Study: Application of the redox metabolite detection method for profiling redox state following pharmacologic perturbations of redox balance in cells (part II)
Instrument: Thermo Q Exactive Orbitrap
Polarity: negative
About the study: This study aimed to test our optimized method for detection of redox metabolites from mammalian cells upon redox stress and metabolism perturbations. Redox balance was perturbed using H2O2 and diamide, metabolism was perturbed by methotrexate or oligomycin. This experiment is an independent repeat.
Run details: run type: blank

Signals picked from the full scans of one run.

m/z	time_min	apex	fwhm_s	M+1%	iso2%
112.986	7.01	2.8e4	72	-	-
131.071	7.01	2.0e4	31	-	-
262.145	7.01	2.0e4	9	-	-
127.040	7.01	1.9e4	9	-	-
461.063	7.01	1.9e4	7	-	-
240.022	7.01	1.5e4	20	-	-
227.093	7.01	1.5e4	15	-	-
517.922	7.01	1.4e4	35	-	-
401.292	7.01	1.4e4	18	-	-
239.129	7.03	1.3e4	15	-	-
505.979	7.05	2.1e4	33	-	-
156.067	7.05	2.0e4	35	-	-
207.125	7.05	2.0e4	9	-	-
93.018	7.05	1.7e4	20	-	-
299.099	7.05	1.6e4	20	-	-
306.986	7.05	1.6e4	22	-	-
313.239	7.05	1.5e4	10	-	-
230.936	7.05	1.4e4	4	-	-
289.029	7.05	1.3e4	7	-	-
125.024	7.09	2.4e4	22	-	-
189.077	7.09	2.1e4	26	-	-
221.082	7.09	2.0e4	8	-	-
309.174	7.09	1.8e4	63	-	-
189.943	7.09	1.6e4	9	-	-
243.160	7.09	1.6e4	9	-	-
190.036	7.09	1.5e4	9	-	-
252.091	7.09	1.4e4	7	-	-
267.161	7.09	1.3e4	20	-	-
213.143	7.12	2.6e4	13	-	-
291.895	7.12	2.2e4	7	-	-
119.035	7.12	2.1e4	35	-	-
209.091	7.12	2.0e4	15	-	-
395.091	7.12	1.9e4	7	-	-
262.153	7.12	1.6e4	22	-	-
251.016	7.12	1.5e4	7	-	-
133.066	7.12	1.4e4	11	-	-
163.077	7.12	1.4e4	9	-	-
283.256	7.12	1.4e4	35	-	-
314.900	7.16	2.2e4	5	-	-
167.054	7.16	1.7e4	9	-	-
